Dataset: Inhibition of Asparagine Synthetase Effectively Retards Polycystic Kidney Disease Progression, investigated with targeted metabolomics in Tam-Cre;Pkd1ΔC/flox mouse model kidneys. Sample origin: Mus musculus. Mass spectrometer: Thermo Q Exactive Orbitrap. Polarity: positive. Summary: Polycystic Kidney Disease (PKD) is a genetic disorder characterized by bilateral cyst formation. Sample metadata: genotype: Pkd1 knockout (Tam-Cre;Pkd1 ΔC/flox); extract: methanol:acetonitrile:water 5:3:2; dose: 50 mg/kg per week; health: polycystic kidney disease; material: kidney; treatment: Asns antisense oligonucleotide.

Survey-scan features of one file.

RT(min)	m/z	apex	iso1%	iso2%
1.65	99.014	3.0e5	-	-
1.65	186.993	1.7e5	-	-
1.65	304.892	5.6e4	-	-
1.67	114.972	3.3e5	-	-
1.67	176.972	9.8e5	4	-
1.69	99.014	3.0e5	-	-
1.69	184.961	1.3e5	-	-
1.70	194.118	2.2e5	-	-
1.70	301.888	7.5e4	-	-
1.70	258.887	7.1e4	-	-
1.70	100.014	1.2e5	-	-
1.70	210.112	6.9e4	-	-
1.71	207.065	4.6e5	-	-
1.71	176.615	4.2e5	-	-
1.71	220.118	4.0e5	9	-
1.71	247.167	2.8e5	13	-
1.71	497.116	1.7e5	-	-
1.71	168.102	1.3e5	-	-
1.71	384.115	9.8e4	-	-
1.72	178.123	1.8e5	-	-
1.72	173.078	1.7e5	-	-
1.72	365.193	8.1e4	-	-
1.72	99.014	3.1e5	-	-
1.72	204.967	2.2e5	-	-
1.72	344.582	1.3e5	22	-
1.72	371.037	6.1e4	-	-
1.73	303.884	7.1e5	-	-
1.73	243.183	1.9e5	30	-
1.73	411.020	8.6e4	-	-
1.73	230.140	1.0e5	-	-
1.73	184.058	9.7e4	-	-
1.73	376.124	9.1e4	-	-
1.73	217.003	7.4e4	-	-
1.74	99.014	3.0e5	-	-
1.74	256.850	1.8e5	-	-
1.74	165.055	7.6e4	-	-
1.74	183.065	5.5e4	-	-
1.74	828.089	3.5e5	-	-
1.74	709.791	2.8e5	-	-
1.74	710.221	2.6e5	-	-
1.74	827.922	2.4e5	125	-
1.74	828.424	2.4e5	-	-
1.74	166.086	1.8e5	-	-
1.74	621.444	9.9e4	-	-
1.74	828.758	8.8e4	-	-
1.74	827.755	6.8e4	-	-
1.74	203.139	5.8e4	-	-
1.75	232.154	1.4e6	12	-
1.75	217.105	5.2e5	-	-
1.75	710.078	3.4e5	-	-
1.75	195.123	2.6e5	-	-
1.75	709.935	2.5e5	-	-
1.75	311.160	1.2e5	-	-
1.75	621.319	1.2e5	-	-
1.75	318.166	5.8e4	-	-
1.75	307.158	6.1e5	-	-
1.75	292.153	5.3e5	-	-
1.75	229.155	2.7e5	-	-
1.75	227.983	1.6e5	-	-
1.75	314.092	1.5e5	-	-
1.75	663.627	1.5e5	-	-
1.75	148.958	1.1e5	-	-
1.75	247.129	7.0e4	-	-
1.75	231.084	6.3e4	-	-
1.75	299.161	1.4e6	32	-
1.75	304.150	9.7e4	-	-
1.76	176.074	1.1e6	7	5
1.76	284.155	1.0e6	27	-
1.76	256.175	5.6e5	-	-
1.76	284.207	3.9e5	-	-
1.76	277.105	9.6e4	-	-
1.76	270.155	7.4e4	-	-
1.76	178.134	5.2e5	-	-
1.76	275.110	3.5e5	-	-
1.76	294.861	1.9e5	49	-
1.76	253.128	1.7e5	-	-
1.76	159.092	1.6e5	-	-
1.76	146.060	9.7e4	-	-
1.76	270.910	7.8e4	-	-
1.76	237.123	5.9e4	-	-
1.77	199.988	7.7e5	-	-
1.77	231.170	3.7e5	-	-
1.77	275.889	3.4e5	-	-
1.77	281.113	1.5e5	-	-
1.77	300.700	1.2e5	-	-
1.77	179.070	1.0e5	-	-
1.77	291.378	9.2e4	-	-
1.77	234.079	8.9e4	-	-
1.77	203.091	8.3e4	-	-
1.77	111.039	6.9e4	-	-
1.77	197.081	6.0e4	-	-
1.77	183.101	5.8e4	-	-
1.77	206.048	4.2e5	-	-
1.77	328.233	2.4e5	-	-
1.77	251.139	2.0e5	-	-
1.77	504.108	1.4e5	-	-
1.77	457.112	1.3e5	-	-
1.77	197.128	1.3e5	-	-
1.77	356.960	8.8e4	-	-
1.77	357.968	6.0e4	-	-
